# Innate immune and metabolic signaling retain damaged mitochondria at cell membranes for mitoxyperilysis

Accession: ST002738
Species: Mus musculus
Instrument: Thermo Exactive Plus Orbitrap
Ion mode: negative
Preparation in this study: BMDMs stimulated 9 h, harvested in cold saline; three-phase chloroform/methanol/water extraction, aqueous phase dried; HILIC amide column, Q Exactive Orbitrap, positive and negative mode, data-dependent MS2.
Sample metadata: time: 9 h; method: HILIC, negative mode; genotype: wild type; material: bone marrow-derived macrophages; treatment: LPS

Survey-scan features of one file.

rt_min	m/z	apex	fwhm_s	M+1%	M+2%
10.69	897.5546	7.2e4	12	-	-
10.69	227.2016	6.5e4	54	-	-
10.69	580.3180	6.2e4	20	-	-
10.69	463.2650	5.9e4	24	-	-
10.69	899.5696	5.7e4	10	-	-
10.69	245.0931	4.5e4	12	-	-
10.69	307.0771	4.3e4	83	-	-
10.69	490.3298	4.2e4	10	-	-
10.73	784.5171	3.5e5	20	42	-
10.73	881.5226	3.1e5	12	51	-
10.73	578.3023	2.2e5	12	-	-
10.73	765.5721	1.9e5	12	44	-
10.73	514.3064	1.6e5	12	-	-
10.73	843.5444	9.8e4	12	-	-
10.73	449.2492	5.0e4	15	73	-
10.77	158.0823	5.2e5	20	6	-
10.77	871.5389	4.0e5	10	38	-
10.77	772.5169	1.2e5	17	43	-
10.77	233.0276	1.0e5	97	-	-
10.77	240.0279	9.5e4	59	-	-
10.77	815.5675	6.9e4	44	-	-
10.77	751.5567	6.8e4	12	-	-
10.77	199.0975	5.2e4	105	-	-
10.77	800.5482	4.7e4	34	-	-
10.77	144.0666	4.2e4	20	-	-
10.81	761.5852	1.0e6	10	43	-
10.81	758.5016	6.7e5	22	43	-
10.81	252.0877	3.6e5	15	15	-
10.81	450.2990	2.8e5	12	28	-
10.81	687.5452	2.7e5	15	51	-
10.81	873.5547	2.4e5	15	41	-
10.81	215.0514	1.8e5	32	-	-
10.81	855.5073	1.2e5	10	38	-
10.81	293.1141	1.1e5	15	-	-
10.81	795.4988	1.1e5	15	-	-
10.81	520.2569	9.9e4	10	-	-
10.81	797.4954	6.1e4	17	-	-
10.85	176.0387	6.2e5	17	-	-
10.85	500.2779	5.7e5	12	32	-
10.85	220.0649	3.5e5	15	-	-
10.85	524.2778	3.2e5	12	26	-
10.85	709.5082	2.8e5	10	-	-
10.85	875.5705	2.2e5	15	63	-
10.85	526.2934	2.1e5	12	-	-
10.85	554.3026	2.1e5	22	30	30
10.85	847.5749	2.0e5	15	52	-
10.85	723.5240	1.3e5	10	-	-
10.85	460.2833	1.3e5	10	-	-
10.85	143.1077	1.3e5	138	-	-
10.85	416.1286	1.2e5	15	-	-
10.85	602.3021	1.2e5	27	-	-
10.85	147.0663	1.0e5	54	-	-
10.85	502.2936	9.8e4	15	-	-
10.85	98.0611	8.2e4	17	-	-
10.85	599.3206	7.9e4	20	-	-
10.85	185.1184	5.8e4	37	-	-
10.85	205.1597	5.3e4	88	-	-
10.85	845.5237	5.1e4	10	-	-
10.85	845.5604	4.8e4	15	-	-
10.89	61.0176	8.1e5	133	-	-
10.89	582.3781	7.9e5	10	29	-
10.89	774.5328	4.1e5	27	47	11
10.89	847.5393	3.9e5	12	58	-
10.89	157.1234	2.7e5	157	-	-
10.89	75.0084	2.3e5	17	-	-
10.89	746.4999	2.0e5	24	55	-
10.89	293.1755	1.8e5	140	22	-
10.89	494.2417	1.7e5	10	-	-
10.89	597.3046	1.7e5	17	29	-
10.89	159.0663	1.6e5	49	-	-
10.89	814.5631	1.5e5	37	-	-
10.89	185.1118	1.4e5	123	-	-
10.89	616.2935	1.4e5	10	-	-
10.89	508.3400	1.3e5	12	-	-
10.89	831.5057	9.8e4	12	-	-
10.89	819.5416	9.7e4	10	-	-
10.89	448.2834	8.3e4	12	-	-
10.89	748.5183	6.6e4	29	-	-
10.89	301.1573	6.2e4	51	-	-
10.89	167.8368	5.8e4	49	-	-
10.89	164.0355	5.3e4	20	-	-
10.89	416.0220	5.2e4	42	-	-
10.89	229.1444	4.4e4	52	-	-
10.89	601.1802	4.4e4	12	-	-
10.93	734.5009	6.0e5	24	49	11
10.93	849.5548	4.3e5	12	41	14
10.93	580.3626	3.5e5	10	31	-
10.93	821.5579	2.7e5	15	43	-
10.93	158.9391	1.2e5	88	-	-
10.93	171.1027	1.1e5	138	-	-
10.93	720.4847	9.0e4	20	48	-
10.93	704.4538	7.5e4	17	-	-
10.93	281.2483	7.2e4	134	-	-
10.93	171.0663	6.8e4	115	-	-
10.93	284.2673	5.7e4	34	-	-
10.97	706.4691	3.9e5	17	35	-
10.97	544.3169	3.7e5	10	-	-
10.97	434.2677	2.4e5	12	-	-
10.97	506.3244	2.1e5	12	-	-
10.97	821.5218	2.1e5	12	42	24
10.97	805.4907	1.6e5	12	-	-
10.97	422.2676	1.6e5	10	-	-
10.97	476.2781	1.6e5	22	-	-
10.97	275.1035	1.2e5	32	-	-
10.97	571.2895	1.2e5	12	-	-
10.97	544.3532	1.2e5	10	-	-
10.97	291.1019	1.1e5	20	-	-
10.97	289.0869	7.5e4	115	-	-
10.97	802.5640	6.6e4	49	53	-
10.97	804.5430	5.2e4	27	-	-
10.97	395.2568	4.7e4	51	-	-
10.97	699.4994	4.3e4	69	-	-
10.97	437.2673	4.2e4	85	-	-
11.01	807.5062	9.8e5	12	44	-
11.01	542.3376	4.0e5	12	-	-
11.01	134.0612	3.4e5	22	-	-
11.01	307.0975	3.3e5	10	22	-
11.01	588.2609	2.0e5	12	-	-
11.01	590.2576	1.5e5	10	-	-
11.01	544.3342	1.2e5	10	-	-
11.01	509.2880	1.1e5	20	-	-
11.01	171.1391	9.8e4	143	-	-
11.01	542.3012	9.0e4	12	-	-
11.01	465.1682	7.7e4	15	-	-
11.01	345.0683	5.6e4	29	-	-
11.01	235.0216	5.3e4	17	-	-
11.01	504.3089	5.1e4	15	-	-
11.01	199.1340	4.4e4	115	-	-
11.05	309.0914	5.8e5	27	14	-
11.05	408.2519	2.1e5	10	-	-
11.05	292.1223	1.6e5	42	-	-
11.05	316.0818	1.4e5	22	-	-
11.05	538.2674	1.4e5	12	-	-
11.05	166.8350	1.3e5	42	-	-
11.05	112.0153	1.2e5	17	-	-
11.05	333.1111	1.0e5	15	-	-
11.05	492.3456	1.0e5	12	-	-
11.05	181.0004	9.6e4	70	-	-
11.05	287.0552	7.5e4	22	-	-
11.05	115.0765	7.0e4	131	-	-
11.05	318.0790	7.0e4	20	-	-
11.05	300.0674	6.5e4	131	-	-
11.05	161.0820	6.3e4	24	-	-
11.05	201.0550	5.5e4	22	-	-
11.05	127.0765	5.0e4	133	-	-
11.09	528.2857	7.9e5	17	22	29
11.09	450.2626	2.8e5	20	22	-
11.09	360.1598	1.4e5	12	-	-
11.09	763.5381	1.3e5	39	32	-
11.09	279.1115	1.3e5	15	-	-
11.09	194.0459	1.1e5	22	-	-
11.09	259.1297	1.1e5	15	-	-
11.09	552.3299	9.9e4	17	-	-
11.09	896.5920	8.8e4	10	-	-
11.09	177.0228	8.6e4	49	-	-
11.09	135.0452	8.6e4	39	-	-
11.09	277.1194	8.5e4	15	-	-
11.09	396.1366	7.7e4	12	-	-
11.09	536.2520	6.7e4	22	-	-
11.09	163.0401	6.4e4	39	-	-
11.09	373.1018	4.5e4	61	-	-
11.09	215.0329	4.4e4	66	-	-
11.09	91.6328	4.0e4	29	-	-
11.14	516.3222	7.8e5	10	26	30
11.14	466.2939	3.1e5	10	23	-
11.14	516.2860	2.0e5	12	-	-
11.14	466.3300	1.9e5	10	-	-
11.14	430.1209	1.2e5	10	-	-
11.14	110.9758	1.2e5	22	-	-
11.14	194.9059	9.3e4	54	-	-
11.14	432.1178	5.1e4	17	-	-
11.18	353.0490	2.9e5	20	-	-
11.18	394.1443	1.9e5	12	-	-
11.18	389.0944	5.8e4	17	-	-
11.18	222.0772	5.4e4	17	-	-
11.18	816.5796	4.7e4	44	-	-
11.22	502.2704	7.2e5	10	25	31
11.22	220.0649	4.5e5	15	-	-
11.22	353.1177	1.8e5	15	-	-
11.22	251.0784	1.1e5	27	-	-
11.22	526.3145	1.0e5	10	-	-
11.22	510.2366	6.6e4	10	-	-
11.22	483.3185	6.2e4	15	-	-
11.26	582.3782	2.2e5	10	-	-
11.26	568.2687	1.9e5	20	-	-
11.26	295.0758	1.2e5	27	-	-
11.26	465.1812	9.3e4	10	-	-
11.26	570.2844	9.0e4	17	-	-
11.26	647.3225	8.0e4	10	-	-
11.26	501.1579	6.5e4	10	-	-
11.26	367.1333	4.3e4	34	-	-
11.30	623.3224	3.8e5	12	35	-
11.30	558.3155	3.5e5	10	-	-
11.30	557.3217	3.2e5	10	-	-
11.30	500.2778	2.9e5	10	-	-
11.30	438.2991	1.7e5	10	-	-
11.30	625.3379	1.6e5	12	-	-
11.30	544.3169	1.2e5	7	-	-
11.30	546.2830	7.3e4	17	-	-
11.30	544.2674	7.3e4	20	-	-
11.30	257.0432	6.8e4	39	-	-
11.30	261.0548	6.0e4	25	-	-
11.30	293.0545	5.2e4	27	-	-
11.30	128.0354	4.2e4	73	-	-
11.34	448.3069	7.9e5	12	27	21
11.34	281.0890	4.2e5	27	10	-
11.34	643.2903	2.9e5	10	-	-
11.34	645.3064	2.0e5	10	40	-
11.34	484.2834	1.1e5	12	-	-
11.34	317.0658	6.8e4	29	-	-
11.34	314.1032	5.1e4	12	-	-
11.34	350.0800	4.1e4	15	-	-
11.38	241.1193	6.9e5	12	9	-
11.38	554.3470	5.8e5	10	27	-
11.38	148.0438	1.5e5	15	-	-
11.38	142.0510	1.5e5	15	-	-
11.38	520.2676	1.2e5	15	-	-
11.38	424.2469	1.0e5	10	-	-
11.38	405.2241	9.3e4	12	-	-
11.38	461.2074	8.4e4	10	-	-
11.38	409.2360	7.4e4	78	-	-
11.38	234.0631	7.1e4	25	-	-
11.38	208.0614	6.9e4	12	-	-
11.38	538.3144	6.0e4	22	-	-
11.38	112.0404	4.0e4	27	-	-
11.42	238.0754	3.0e5	17	-	-
11.42	286.0711	1.6e5	27	-	-
11.42	445.2124	1.0e5	12	-	-
11.42	334.2518	9.7e4	12	-	-
11.42	232.9246	4.7e4	37	-	-
11.42	213.0171	4.6e4	32	-	-
11.42	152.9959	4.4e4	66	-	-
11.42	288.0681	4.3e4	25	-	-
11.42	137.9867	4.0e4	54	-	-
11.46	595.2891	3.4e5	15	30	-
11.46	516.3220	2.9e5	7	-	-
11.46	190.0371	2.7e5	55	-	-
11.46	392.1827	2.2e5	12	20	-
11.46	265.0576	2.1e5	27	-	-
11.46	516.2856	1.2e5	7	-	-
11.46	200.0387	1.1e5	22	-	-
11.46	649.3005	6.5e4	12	-	-
11.46	433.1069	5.8e4	10	-	-
11.46	275.9814	4.9e4	39	-	-
11.46	265.0374	4.7e4	34	-	-
11.46	428.1594	4.5e4	10	-	-
11.46	128.9993	4.4e4	49	-	-
11.46	701.5153	4.3e4	66	-	-
11.46	96.9600	4.2e4	51	-	-
11.50	494.2520	1.9e5	20	-	-
11.50	466.2939	1.1e5	10	-	-
11.50	312.9082	6.9e4	29	-	-
11.55	330.9187	8.9e4	22	-	-
11.55	325.1290	6.4e4	10	-	-
11.55	276.9314	4.1e4	22	-	-
11.59	208.9346	2.3e5	46	-	-
11.59	625.3377	1.5e5	15	43	-
11.59	276.9778	1.5e5	39	-	-
11.59	210.9316	9.0e4	58	-	-
11.59	258.9207	6.8e4	32	-	-
11.59	278.9747	6.8e4	39	-	-
11.59	378.1491	5.1e4	10	-	-
11.63	569.2735	1.9e5	15	24	-
11.63	682.3124	1.4e5	12	42	-
11.63	198.9544	1.3e5	42	-	-
11.63	510.2833	8.0e4	15	-	-
11.63	510.3195	6.2e4	22	-	-
11.63	613.3377	6.1e4	12	-	-
11.63	336.2673	5.7e4	7	-	-
11.63	155.8657	5.3e4	44	-	-
11.63	238.0487	5.2e4	27	-	-
11.63	488.1451	5.0e4	10	-	-
11.63	348.1565	4.9e4	10	-	-
11.67	415.1502	6.0e5	14	14	27
11.67	351.1020	3.4e5	14	19	-
11.67	135.0504	1.7e5	12	-	-
11.67	620.2938	1.5e5	17	-	-
11.67	611.3219	1.3e5	12	-	-
11.67	315.1292	9.9e4	19	-	-
11.67	668.2948	4.2e4	14	-	-
11.71	496.2677	5.1e5	17	21	-
11.71	262.1131	1.8e5	10	-	-
11.71	264.1102	1.3e5	10	-	-
11.71	165.8373	7.1e4	34	-	-
11.75	341.1970	2.9e5	198	21	-
11.75	157.0870	1.1e5	138	-	-
11.79	197.8079	9.6e5	47	-	-
11.79	585.3413	9.0e5	14	31	-
11.79	195.8109	7.4e5	40	-	-
11.79	261.0912	7.1e5	12	11	-
11.79	199.8050	4.5e5	40	-	-
11.79	306.0578	3.5e5	23	-	-
11.79	585.3050	2.9e5	14	36	-
11.79	170.0239	2.6e5	22	-	-
11.79	233.1545	2.2e5	166	-	-
11.79	590.3594	2.1e5	7	-	-
11.79	176.0388	1.7e5	31	-	-
11.79	383.0126	1.4e5	16	-	-
11.79	303.0834	1.3e5	14	-	-
11.79	201.8021	1.2e5	14	-	-
11.79	140.0354	1.1e5	28	-	-
11.79	172.0209	8.4e4	19	-	-
11.79	347.1168	7.7e4	19	-	-
11.79	65.0310	7.2e4	23	-	-
11.79	114.3006	7.1e4	14	-	-
11.79	185.1548	7.0e4	14	-	-
11.79	279.1613	7.0e4	28	-	-
11.79	333.0591	6.9e4	58	-	-
11.79	74.9398	5.3e4	61	-	-
11.79	141.0921	4.5e4	56	-	-
11.79	135.0725	4.3e4	19	-	-
11.79	382.0163	4.3e4	14	-	-
11.79	447.1916	4.2e4	9	-	-
11.83	311.1401	9.4e5	46	21	-
11.83	583.3256	8.6e5	14	30	-
11.83	110.0247	2.3e5	28	-	-
11.83	167.8367	2.2e5	14	-	-
11.83	169.8338	1.8e5	14	-	-
11.83	376.1338	1.7e5	14	-	-
11.83	259.0392	1.2e5	26	-	-
11.83	112.0233	9.4e4	26	-	-
11.83	226.5518	9.3e4	12	-	-
11.83	495.1172	8.0e4	12	-	-
11.83	199.1704	6.4e4	134	-	-
11.83	385.0094	6.0e4	14	-	-
11.83	515.0245	5.9e4	12	-	-
11.83	321.0947	5.8e4	23	-	-
11.83	357.0163	5.6e4	14	-	-
11.83	257.8192	5.3e4	17	-	-
11.83	154.8807	5.0e4	28	-	-
11.83	213.1496	4.7e4	58	-	-
11.83	173.8291	4.6e4	9	-	-
11.83	255.8221	4.5e4	9	-	-
11.83	216.9445	4.3e4	22	-	-
11.83	134.9902	4.2e4	14	-	-
11.87	192.0337	5.3e5	28	-	-
11.87	314.1719	1.1e5	14	-	-
11.87	171.8320	8.0e4	9	-	-
11.87	490.0876	5.0e4	12	-	-
11.87	135.0142	4.7e4	14	-	-
11.87	182.0460	4.6e4	26	-	-
11.87	510.0304	4.2e4	16	-	-
11.90	108.9019	1.0e5	19	-	-
11.90	129.0921	8.8e4	131	-	-
11.90	149.0608	8.0e4	133	-	-
11.90	172.0051	6.3e4	19	-	-
11.90	114.0561	5.9e4	19	-	-
11.90	133.0155	4.9e4	12	-	-
11.90	485.0684	4.5e4	102	-	-
11.90	330.1671	4.3e4	16	-	-
11.90	62.8748	4.2e4	14	-	-
11.94	136.0282	7.9e5	23	-	-
11.94	424.1548	1.8e5	9	-	-
11.94	92.0253	1.4e5	21	-	-
11.94	172.9580	7.0e4	7	-	-
11.94	110.8990	6.5e4	19	-	-
11.94	175.0612	6.0e4	7	-	-
11.94	127.0402	5.6e4	148	-	-
11.98	144.0666	3.9e5	23	-	-
11.98	150.8867	2.4e5	16	-	-
11.98	153.0305	1.6e5	26	-	-
11.98	180.0336	1.2e5	19	-	-
11.98	288.9223	1.1e5	7	-	-
11.98	278.9886	9.9e4	23	-	-
11.98	122.0248	7.3e4	23	-	-
12.02	200.0565	1.0e6	28	12	-
12.02	557.3100	6.8e5	12	27	-
12.02	282.0330	3.8e5	23	-	-
12.02	306.0656	3.7e5	12	-	-
12.02	152.8837	2.1e5	14	-	-
12.02	282.0467	1.9e5	23	-	-
12.02	350.1511	1.5e5	14	-	-
12.02	129.0558	1.4e5	23	-	-
12.02	278.9151	8.5e4	14	-	-
12.02	82.0296	5.1e4	23	-	-
12.02	275.0701	4.9e4	23	-	-
12.06	341.0797	4.1e5	16	-	-
12.06	72.5537	3.9e5	12	-	-
12.06	339.0505	3.4e5	14	-	-
12.06	152.0354	3.1e5	30	-	-
12.06	541.1712	2.1e5	21	-	-
12.06	91.6329	2.1e5	26	-	-
12.06	286.9254	1.5e5	9	-	-
12.06	250.9484	1.2e5	7	-	-
12.06	72.8178	1.1e5	9	-	-
12.06	72.7882	5.3e4	9	-	-
12.10	252.0876	6.2e5	14	7	-
12.10	401.1344	2.8e5	9	-	-
12.10	244.0592	2.5e5	26	-	-
12.10	166.9838	2.2e5	98	-	-
12.10	447.0712	1.4e5	7	-	-
12.10	380.0434	1.2e5	16	-	-
12.10	813.5507	9.9e4	12	-	-
12.10	299.9931	9.9e4	23	-	-
12.10	181.0507	9.6e4	21	-	-
12.10	301.9191	9.2e4	16	-	-
12.10	243.9680	9.0e4	12	-	-
12.10	526.1649	4.1e4	16	-	-
12.10	291.1012	4.0e4	23	-	-
12.14	313.1317	3.0e5	14	-	-
